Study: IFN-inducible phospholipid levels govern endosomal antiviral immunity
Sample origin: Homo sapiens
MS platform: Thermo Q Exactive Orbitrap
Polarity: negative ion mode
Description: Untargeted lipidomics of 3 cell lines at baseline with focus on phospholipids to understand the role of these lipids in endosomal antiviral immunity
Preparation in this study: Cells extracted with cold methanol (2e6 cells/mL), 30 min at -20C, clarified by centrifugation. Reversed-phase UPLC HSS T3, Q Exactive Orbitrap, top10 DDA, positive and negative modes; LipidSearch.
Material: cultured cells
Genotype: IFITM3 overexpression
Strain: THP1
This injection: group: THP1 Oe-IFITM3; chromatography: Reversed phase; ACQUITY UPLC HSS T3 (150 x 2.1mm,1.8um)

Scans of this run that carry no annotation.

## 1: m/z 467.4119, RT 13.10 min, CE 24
m/z|abundance
61.9870|41
65.0360|12
83.0489|100
92.0762|13
111.1313|14
119.9642|13
137.1268|15
200.1286|14
207.0824|16
241.2198|16
301.0702|16
373.2882|17

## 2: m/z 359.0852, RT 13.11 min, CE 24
m/z|abundance
61.9871|28
92.0709|44
92.0770|100
129.1457|26
226.9869|89
267.9954|36
269.0344|78
312.9884|34

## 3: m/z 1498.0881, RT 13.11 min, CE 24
m/z|abundance
253.2173|35
255.2338|19
272.7806|14
279.2346|100
281.2492|49
283.2650|14
301.2178|27
659.0038|16
716.5235|14
740.5233|52
741.5192|15
765.5385|15
913.6501|18
1046.0499|16
1170.9564|15

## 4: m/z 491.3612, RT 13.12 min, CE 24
m/z|abundance
61.9870|45
92.0710|58
92.0761|100
219.9989|44
349.0528|49
400.3743|58
400.9083|45

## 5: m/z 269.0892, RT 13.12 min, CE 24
m/z|abundance
59.0125|100
68.0721|10
92.0747|19
140.0166|9
267.2343|19

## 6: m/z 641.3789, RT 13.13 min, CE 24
m/z|abundance
54.0587|18
60.9819|17
61.9866|19
72.9070|19
86.0655|23
92.0759|60
139.9551|26
181.9718|20
198.0488|24
208.1383|21
408.7431|24
463.2731|100
464.2796|27
505.3224|44
506.3190|31

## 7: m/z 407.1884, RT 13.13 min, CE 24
m/z|abundance
61.9869|16
97.0107|16
105.0524|18
159.8739|17
325.1858|52
339.2014|100
340.2042|26

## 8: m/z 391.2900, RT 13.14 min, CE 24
m/z|abundance
59.0125|100

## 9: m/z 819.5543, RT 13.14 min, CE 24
m/z|abundance
59.0124|4
61.9870|100
92.0729|3
112.9845|5
253.2173|8
254.2212|5
255.2340|9
256.2369|3
279.2334|24
280.2373|15
281.2494|15
282.2521|7
303.2339|3
627.5219|9
628.5240|3
743.5371|7
744.5434|3
745.5634|2
760.6143|2
768.5574|4

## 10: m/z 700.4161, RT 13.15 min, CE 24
m/z|abundance
56.8972|4
61.9871|100
128.0997|5
177.0093|6
277.2182|11
278.2206|7
380.0386|5
507.3188|7
545.3974|5
675.5015|6

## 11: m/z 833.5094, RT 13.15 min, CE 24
m/z|abundance
61.9871|69
92.0707|17
92.0761|27
102.9557|19
112.9842|10
127.0006|45
128.9278|11
129.9748|17
258.7244|12
281.2490|32
283.2643|20
301.2187|26
329.2495|100
330.2535|32
418.8389|12
748.5378|13

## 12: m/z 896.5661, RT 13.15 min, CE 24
m/z|abundance
83.0238|16
112.9846|100
127.0005|13
629.4006|10

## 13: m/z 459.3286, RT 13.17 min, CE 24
m/z|abundance
51.0375|5
58.8940|3
61.9870|4
62.0713|3
86.0521|4
92.0758|12
309.1998|4
332.0784|5
346.1736|5
459.3290|100

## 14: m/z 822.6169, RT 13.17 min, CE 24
m/z|abundance
61.9870|100
92.0729|5
131.0187|2
252.2683|2
279.2336|15
281.2494|8
303.2354|3
305.2491|4
628.5220|3

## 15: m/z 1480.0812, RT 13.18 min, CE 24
m/z|abundance
120.1077|7
186.9952|7
200.2555|6
303.2337|100
329.2494|67
418.2728|12
436.2839|19
467.1759|7
606.0481|8
687.5422|17
722.5142|56
748.5305|40
749.5281|15
766.3848|9
824.8645|10

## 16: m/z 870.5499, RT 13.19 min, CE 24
m/z|abundance
61.9871|42
74.9264|6
92.0718|9
92.0765|11
112.9846|100
204.2245|5
260.7692|6
281.2495|23
305.2495|22
306.2525|8
360.2201|6
680.9136|8

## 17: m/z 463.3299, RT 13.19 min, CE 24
m/z|abundance
56.9791|6
59.0125|100
61.9871|33
70.0249|5
92.0718|13
92.0773|12
156.9316|6
177.8661|6
351.4225|6

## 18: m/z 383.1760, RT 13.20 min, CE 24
m/z|abundance
59.0125|100
61.9872|10
78.9438|7
84.9655|8
92.0751|21
126.8293|7
199.2438|11
218.9791|8
297.1522|19
323.1550|34
325.1860|15

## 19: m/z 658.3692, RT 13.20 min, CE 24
m/z|abundance
61.9870|100
85.0429|8
119.9570|8
253.2172|13
334.7060|8
354.0062|9
393.2838|8
538.5996|9
550.4451|10

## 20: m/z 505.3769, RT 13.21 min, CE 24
m/z|abundance
59.0125|100
92.0738|5
445.3547|6
459.3283|9
501.2840|2

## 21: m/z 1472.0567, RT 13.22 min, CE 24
m/z|abundance
277.2190|17
279.2336|36
281.2513|20
303.2336|100
304.2365|20
329.2497|90
436.2841|29
667.0851|12
722.5093|30
748.5305|47

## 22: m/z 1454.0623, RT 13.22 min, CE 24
m/z|abundance
193.2417|7
227.7407|8
303.2343|100
329.2502|20
330.2535|10
436.2859|13
546.1474|8
661.1124|8
722.5151|60
723.5229|13
748.5317|16
1176.1577|9

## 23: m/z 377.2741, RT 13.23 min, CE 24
m/z|abundance
74.0879|30
92.0736|100
117.9624|41
306.7595|36

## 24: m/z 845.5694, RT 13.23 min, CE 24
m/z|abundance
59.0125|7
61.9870|100
83.0237|10
89.0236|3
92.0754|4
105.8621|3
112.9846|39
119.1315|3
127.0003|7
141.0160|3
160.9786|3
255.2328|4
277.2181|4
279.2336|21
280.2372|11
281.2487|17
282.2535|6
305.2496|5
329.2520|4
449.3143|3
495.5997|3
518.5415|3
667.1031|3
681.8191|3
769.5606|4
806.4332|4

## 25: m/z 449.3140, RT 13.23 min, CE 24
m/z|abundance
61.9868|64
77.0562|38
92.0720|100
447.3491|58

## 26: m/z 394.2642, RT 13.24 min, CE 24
m/z|abundance
59.0125|100
60.0159|13
61.9871|51
98.9426|8
148.9469|8
227.8954|11
311.1701|52
325.1861|48
338.0526|10

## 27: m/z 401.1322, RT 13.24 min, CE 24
m/z|abundance
61.9870|10
92.0743|30
269.0349|100
270.0366|15
313.9410|9
339.2006|10
342.1508|8

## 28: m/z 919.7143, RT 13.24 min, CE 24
m/z|abundance
115.9201|29
136.0617|22
158.9751|32
231.2652|21
476.9792|22
598.3361|22
738.1985|23
741.6019|100
742.6085|32

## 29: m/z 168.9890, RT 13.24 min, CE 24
m/z|abundance
59.0124|39
61.9870|100
83.0238|92
94.0999|10
104.0982|10
125.0963|15
145.9243|13
160.1229|10
168.9890|42

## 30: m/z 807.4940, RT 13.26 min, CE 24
m/z|abundance
61.9871|100
124.1400|5
213.8375|6
253.2168|7
255.2341|11
277.2184|11
279.2345|17
281.2486|21
282.2523|12
283.2641|6
303.2335|94
304.2376|31
329.2484|13
436.2835|13
597.6801|6
627.5199|15
628.5242|16
722.5072|15
722.7144|6
724.2176|8
740.5234|13
807.4825|11
